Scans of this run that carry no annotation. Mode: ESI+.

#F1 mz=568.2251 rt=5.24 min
m/z 545.2106 : 31.6, 528.2006 : 27.5, 527.1990 : 100.0, 509.1882 : 46.1, 471.3107 : 31.9, 447.2437 : 40.8, 429.2306 : 62.8, 412.2218 : 12.7, 411.2210 : 53.5, 393.2097 : 20.3

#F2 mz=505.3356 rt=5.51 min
m/z 505.3342 : 100.0, 503.3194 : 3.5, 427.1862 : 2.0, 373.2668 : 4.4, 356.2651 : 2.9, 355.2603 : 15.7

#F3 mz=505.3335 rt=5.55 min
m/z 505.3329 : 100.0, 503.3198 : 13.9, 427.1934 : 4.7, 411.2474 : 3.9, 375.1795 : 7.6, 373.2685 : 5.1, 357.1723 : 3.8, 356.2651 : 5.0, 355.2654 : 25.0

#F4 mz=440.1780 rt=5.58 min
m/z 354.2041 : 6.7, 353.2000 : 30.4, 336.1924 : 22.4, 335.1892 : 100.0, 318.1824 : 11.2, 317.1794 : 59.6, 265.1105 : 4.6

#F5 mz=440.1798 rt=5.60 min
m/z 354.1994 : 6.5, 353.2000 : 33.9, 336.1930 : 21.1, 335.1898 : 100.0, 318.1852 : 14.8, 317.1784 : 58.0

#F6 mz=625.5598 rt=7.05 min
m/z 624.0396 : 5.6, 623.0345 : 29.0, 622.0345 : 100.0, 558.0206 : 5.8, 540.0087 : 15.3, 477.9931 : 7.6, 476.0001 : 3.4, 415.9749 : 3.8, 393.9748 : 3.8, 115.0872 : 5.1

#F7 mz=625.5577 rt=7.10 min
m/z 624.0365 : 4.1, 623.0359 : 30.8, 622.0338 : 100.0, 558.0210 : 5.6, 540.0126 : 12.2, 477.9933 : 5.0, 115.0877 : 5.2

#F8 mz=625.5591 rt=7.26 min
m/z 625.5609 : 3.5, 624.0424 : 6.3, 623.0396 : 33.1, 622.0362 : 100.0, 558.0242 : 4.3, 540.0097 : 14.7, 477.9902 : 4.0, 393.9732 : 3.5, 365.3211 : 3.6, 115.0885 : 7.9

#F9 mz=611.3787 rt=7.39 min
m/z 611.3776 : 100.0, 609.8707 : 4.6, 609.3527 : 3.9, 608.8669 : 9.4, 608.3674 : 7.7, 310.2863 : 6.2, 309.2820 : 30.4, 89.0617 : 4.8

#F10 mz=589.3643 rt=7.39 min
m/z 589.3649 : 100.0, 587.3554 : 5.6, 586.8526 : 4.1, 586.3483 : 10.5, 435.2266 : 2.6, 310.2762 : 3.2, 309.2804 : 25.1, 269.1192 : 2.7, 133.0853 : 2.6

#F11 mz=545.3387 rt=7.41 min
m/z 545.3385 : 100.0, 542.8323 : 9.5, 542.3340 : 9.4, 310.2856 : 9.1, 309.2820 : 39.6

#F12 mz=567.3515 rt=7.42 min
m/z 567.3513 : 100.0, 565.3472 : 11.2, 564.3503 : 6.6, 309.2834 : 20.2

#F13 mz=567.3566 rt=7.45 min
m/z 567.3572 : 100.0, 565.3404 : 15.8, 564.3402 : 12.4, 310.2886 : 15.0, 309.2841 : 72.0

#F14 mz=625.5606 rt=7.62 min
m/z 625.5645 : 5.3, 624.0456 : 4.3, 623.0427 : 29.0, 622.0377 : 100.0, 558.0253 : 3.9, 540.0127 : 12.5, 477.9960 : 4.5, 383.3333 : 3.8, 365.3236 : 5.9, 115.0880 : 7.8

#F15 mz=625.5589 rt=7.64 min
m/z 625.5590 : 5.2, 624.0397 : 6.4, 623.0407 : 34.9, 622.0375 : 100.0, 558.0246 : 6.5, 540.0130 : 13.8, 477.9918 : 4.3, 383.3326 : 4.4, 365.3213 : 6.2, 115.0890 : 9.2

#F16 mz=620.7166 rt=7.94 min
m/z 620.7118 : 23.8, 558.0272 : 47.5, 541.0189 : 14.0, 540.0159 : 100.0, 477.9966 : 44.4, 476.0054 : 22.9, 455.9921 : 12.9, 415.9766 : 14.9, 393.9769 : 21.7, 115.0891 : 15.3

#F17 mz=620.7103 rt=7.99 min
m/z 620.7161 : 18.6, 558.0262 : 31.1, 541.0118 : 15.9, 540.0150 : 100.0, 477.9988 : 37.4, 476.0027 : 16.5, 455.9959 : 25.0, 415.9815 : 16.7, 413.9851 : 14.0, 393.9776 : 14.0

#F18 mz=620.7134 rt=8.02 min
m/z 620.7136 : 18.9, 558.0267 : 34.1, 541.0245 : 13.0, 540.0159 : 100.0, 477.9989 : 43.9, 476.0022 : 23.1, 455.9978 : 15.4, 415.9793 : 15.0, 393.9779 : 22.1, 331.9597 : 13.2

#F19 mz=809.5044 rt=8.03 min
m/z 809.5087 : 100.0, 807.5090 : 9.2, 807.0015 : 18.9, 806.4926 : 20.4, 552.5410 : 3.7, 310.2881 : 5.8, 309.2876 : 42.5, 177.1125 : 3.9, 133.0886 : 4.4, 89.0627 : 3.7

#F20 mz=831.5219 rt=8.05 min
m/z 831.5212 : 100.0, 829.5089 : 10.8, 829.0258 : 26.3, 828.5192 : 12.4, 437.2667 : 4.2, 310.2898 : 11.5, 309.2860 : 50.7, 247.2460 : 3.7, 133.0906 : 7.1, 89.0639 : 7.8

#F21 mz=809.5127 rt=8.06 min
m/z 809.5064 : 100.0, 808.0074 : 4.0, 807.5035 : 12.0, 806.9918 : 16.3, 806.5026 : 16.9, 743.4595 : 4.1, 552.5449 : 8.8, 310.2898 : 9.2, 309.2857 : 44.1, 133.0869 : 7.3

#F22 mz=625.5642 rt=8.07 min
m/z 625.5671 : 5.6, 623.8871 : 19.7, 623.3854 : 28.2, 623.0430 : 31.0, 622.0416 : 100.0, 558.0278 : 6.7, 540.0190 : 13.7, 383.3339 : 5.8, 365.3217 : 6.8, 115.0884 : 15.1

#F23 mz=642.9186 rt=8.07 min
m/z 309.2853 : 21.3, 308.2692 : 29.6, 307.2719 : 100.0, 89.0619 : 27.2

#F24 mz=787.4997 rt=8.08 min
m/z 787.4921 : 100.0, 785.4819 : 13.9, 784.9913 : 26.7, 784.4857 : 24.6, 524.5076 : 10.0, 310.2885 : 18.4, 309.2838 : 67.8, 133.0855 : 6.6

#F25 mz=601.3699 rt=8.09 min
m/z 601.3701 : 100.0, 599.3609 : 2.1, 598.8621 : 3.0, 598.3607 : 3.9, 308.2707 : 4.2, 307.2719 : 17.4, 144.0800 : 1.6, 109.1024 : 2.1, 99.0483 : 2.0, 81.0721 : 1.7

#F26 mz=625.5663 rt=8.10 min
m/z 625.5638 : 8.5, 623.8857 : 24.2, 623.3848 : 38.3, 623.0458 : 31.3, 622.0414 : 100.0, 558.0295 : 5.1, 540.0157 : 14.9, 383.3340 : 6.5, 365.3246 : 7.5, 115.0890 : 11.5

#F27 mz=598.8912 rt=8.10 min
m/z 308.2711 : 23.5, 307.2693 : 100.0, 133.0882 : 18.4, 129.0572 : 8.1, 115.0891 : 18.6, 99.0456 : 7.0, 95.0865 : 9.4, 89.0627 : 11.2

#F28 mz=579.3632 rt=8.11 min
m/z 579.3564 : 100.0, 577.3569 : 2.9, 576.8486 : 3.0, 576.4275 : 1.8, 576.3494 : 5.6, 308.2731 : 3.2, 307.2664 : 14.3, 133.0876 : 1.9, 109.1076 : 1.6, 99.0475 : 3.1

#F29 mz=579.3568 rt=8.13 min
m/z 579.3567 : 100.0, 577.4262 : 2.2, 577.3504 : 3.0, 576.8495 : 2.9, 576.4370 : 2.0, 576.3449 : 3.3, 576.3126 : 2.2, 308.2758 : 3.8, 307.2709 : 15.2, 89.0616 : 4.1

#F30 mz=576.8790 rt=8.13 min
m/z 308.2710 : 33.4, 307.2675 : 100.0

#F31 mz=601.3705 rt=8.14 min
m/z 601.3693 : 100.0, 598.3738 : 5.3, 309.2896 : 3.9, 308.2638 : 5.9, 307.2704 : 24.7, 144.0795 : 5.0, 133.0883 : 6.7, 123.1189 : 4.0, 95.0872 : 4.8

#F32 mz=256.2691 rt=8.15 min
m/z 256.2698 : 100.0, 252.9484 : 5.1, 234.9498 : 7.7, 102.0935 : 14.0, 88.0752 : 6.6

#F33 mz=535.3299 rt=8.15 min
m/z 535.3312 : 100.0, 532.8219 : 5.0, 532.4060 : 5.2, 308.2726 : 4.5, 307.2708 : 13.1, 260.1182 : 3.3, 95.0880 : 2.7, 89.0623 : 5.2

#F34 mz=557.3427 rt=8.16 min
m/z 557.3427 : 100.0, 554.3376 : 4.0, 308.2646 : 5.3, 307.2681 : 28.9, 269.2531 : 3.9, 263.2437 : 3.6

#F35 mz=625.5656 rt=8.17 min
m/z 625.5654 : 9.3, 624.0474 : 7.0, 623.8864 : 6.8, 623.3856 : 11.2, 623.0455 : 30.2, 622.0432 : 100.0, 540.0154 : 12.7, 383.3347 : 6.9, 365.3228 : 6.8, 115.0894 : 14.7

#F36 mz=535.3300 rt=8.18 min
m/z 535.3298 : 100.0, 532.4078 : 9.7, 308.2711 : 22.0, 307.2694 : 62.7, 137.1382 : 8.2, 133.0880 : 10.8, 107.0878 : 8.2

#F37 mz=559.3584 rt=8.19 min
m/z 559.3589 : 100.0, 557.8466 : 55.6, 557.3466 : 66.7, 556.3468 : 5.6, 307.2721 : 23.2, 109.1035 : 4.5, 89.0645 : 4.7

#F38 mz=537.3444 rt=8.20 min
m/z 537.3447 : 100.0, 535.8301 : 22.6, 535.3307 : 36.0, 534.8374 : 4.7, 534.3380 : 3.4, 308.2761 : 6.7, 307.2685 : 19.6, 95.0879 : 4.6, 81.0726 : 5.3, 67.0587 : 3.0

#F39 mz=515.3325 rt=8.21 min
m/z 515.3322 : 100.0, 513.8183 : 12.6, 513.3234 : 26.8, 307.2695 : 27.1

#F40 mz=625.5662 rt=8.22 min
m/z 625.5639 : 6.9, 624.0469 : 5.5, 623.0465 : 32.3, 622.0426 : 100.0, 540.0178 : 16.4, 478.0005 : 5.0, 383.3336 : 5.8, 366.3134 : 4.7, 365.3237 : 6.4, 115.0890 : 8.9

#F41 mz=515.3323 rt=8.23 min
m/z 515.3314 : 100.0, 513.8152 : 16.3, 513.3189 : 36.0, 512.3202 : 9.7, 308.2844 : 8.0, 307.2703 : 18.4, 123.1201 : 7.5, 95.0871 : 10.7, 81.0731 : 5.3

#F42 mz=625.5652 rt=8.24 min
m/z 625.5643 : 8.5, 624.0480 : 5.4, 623.0472 : 31.4, 622.0424 : 100.0, 540.0194 : 12.2, 477.9961 : 4.6, 476.0052 : 4.7, 383.3368 : 7.3, 365.3250 : 8.5, 115.0891 : 16.3

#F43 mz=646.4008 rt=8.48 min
m/z 646.4001 : 100.0, 644.0211 : 2.0, 643.4140 : 2.5, 310.2846 : 6.7, 309.2817 : 21.0, 95.0871 : 1.9, 69.0374 : 1.8

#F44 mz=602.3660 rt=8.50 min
m/z 602.3655 : 100.0, 337.2026 : 4.3, 319.1997 : 1.9, 310.2816 : 4.2, 309.2790 : 21.8

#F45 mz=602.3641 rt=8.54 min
m/z 602.3650 : 100.0, 479.2529 : 2.4, 310.2797 : 10.0, 309.2787 : 43.6, 177.1109 : 3.3

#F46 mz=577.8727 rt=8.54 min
m/z 479.2448 : 5.3, 392.8623 : 5.5, 331.1716 : 6.5, 311.2895 : 7.0, 310.2810 : 22.9, 309.2789 : 100.0, 305.1593 : 7.9, 247.2428 : 6.5, 177.1113 : 7.1, 89.0603 : 11.3

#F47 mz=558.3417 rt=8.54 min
m/z 558.3386 : 100.0, 556.3349 : 1.7, 555.8384 : 2.3, 555.3277 : 2.2, 393.2195 : 1.5, 310.2833 : 8.1, 309.2789 : 22.5

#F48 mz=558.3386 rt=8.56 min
m/z 558.3383 : 100.0, 555.8312 : 2.7, 555.3327 : 5.7, 311.2864 : 2.0, 310.2833 : 6.4, 309.2783 : 29.9, 135.1172 : 2.7, 133.0887 : 1.9, 95.0847 : 1.7

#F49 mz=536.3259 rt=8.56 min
m/z 536.3247 : 100.0, 533.3231 : 2.7, 372.2763 : 3.7, 310.2829 : 9.9, 309.2799 : 28.6, 282.2768 : 2.7, 265.2503 : 2.8, 135.1184 : 3.0

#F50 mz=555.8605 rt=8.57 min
m/z 349.1848 : 6.7, 310.2816 : 27.0, 309.2773 : 100.0, 177.1142 : 6.2, 99.0444 : 6.5, 89.0613 : 7.6

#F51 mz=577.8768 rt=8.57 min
m/z 310.2841 : 35.6, 309.2789 : 100.0, 247.2367 : 6.2, 133.0876 : 7.4, 107.0879 : 6.9

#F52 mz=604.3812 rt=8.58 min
m/z 604.3832 : 100.0, 602.8699 : 53.1, 602.3644 : 79.1, 310.2867 : 7.3, 309.2786 : 20.3

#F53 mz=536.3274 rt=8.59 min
m/z 536.3243 : 100.0, 533.8286 : 6.6, 310.2856 : 12.8, 309.2757 : 35.8, 247.2397 : 4.9, 83.0870 : 5.1

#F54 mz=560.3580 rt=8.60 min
m/z 560.3561 : 100.0, 558.8461 : 15.5, 558.3369 : 39.7, 310.2821 : 9.0, 309.2791 : 38.9, 133.0838 : 3.0

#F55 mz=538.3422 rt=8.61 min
m/z 538.3417 : 100.0, 536.8279 : 22.1, 536.3246 : 26.0, 497.2783 : 3.4, 393.2106 : 3.0, 310.2850 : 13.7, 309.2784 : 31.4, 177.1110 : 2.8, 144.0769 : 3.5

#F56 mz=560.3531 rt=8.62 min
m/z 560.3564 : 100.0, 558.8421 : 27.9, 558.3397 : 60.8, 349.1867 : 3.9, 310.2841 : 9.3, 309.2782 : 24.9, 240.9166 : 5.4, 89.0605 : 5.7

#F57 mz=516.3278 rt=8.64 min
m/z 516.3272 : 100.0, 514.8116 : 7.1, 514.3154 : 20.6, 513.8180 : 4.3, 310.2857 : 6.2, 309.2802 : 31.0

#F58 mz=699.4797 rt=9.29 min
m/z 699.4800 : 100.0, 184.0725 : 19.5, 175.1318 : 5.7, 117.0910 : 8.9

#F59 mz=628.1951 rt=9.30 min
m/z 371.1002 : 27.1, 359.0290 : 19.7, 357.0677 : 21.1, 356.0698 : 36.1, 355.0699 : 100.0, 299.0618 : 33.1, 285.0094 : 31.5, 281.0503 : 22.5, 225.0433 : 22.9, 223.0633 : 55.7

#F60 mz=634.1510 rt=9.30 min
m/z 634.1490 : 100.0, 358.0685 : 46.1, 357.0675 : 46.8, 356.0723 : 26.0, 355.0696 : 15.8, 301.0579 : 18.7, 282.0518 : 13.5, 225.0593 : 12.3, 224.0608 : 18.4, 223.0630 : 25.8

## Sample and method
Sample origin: Mus musculus
Instrument: maXis
Study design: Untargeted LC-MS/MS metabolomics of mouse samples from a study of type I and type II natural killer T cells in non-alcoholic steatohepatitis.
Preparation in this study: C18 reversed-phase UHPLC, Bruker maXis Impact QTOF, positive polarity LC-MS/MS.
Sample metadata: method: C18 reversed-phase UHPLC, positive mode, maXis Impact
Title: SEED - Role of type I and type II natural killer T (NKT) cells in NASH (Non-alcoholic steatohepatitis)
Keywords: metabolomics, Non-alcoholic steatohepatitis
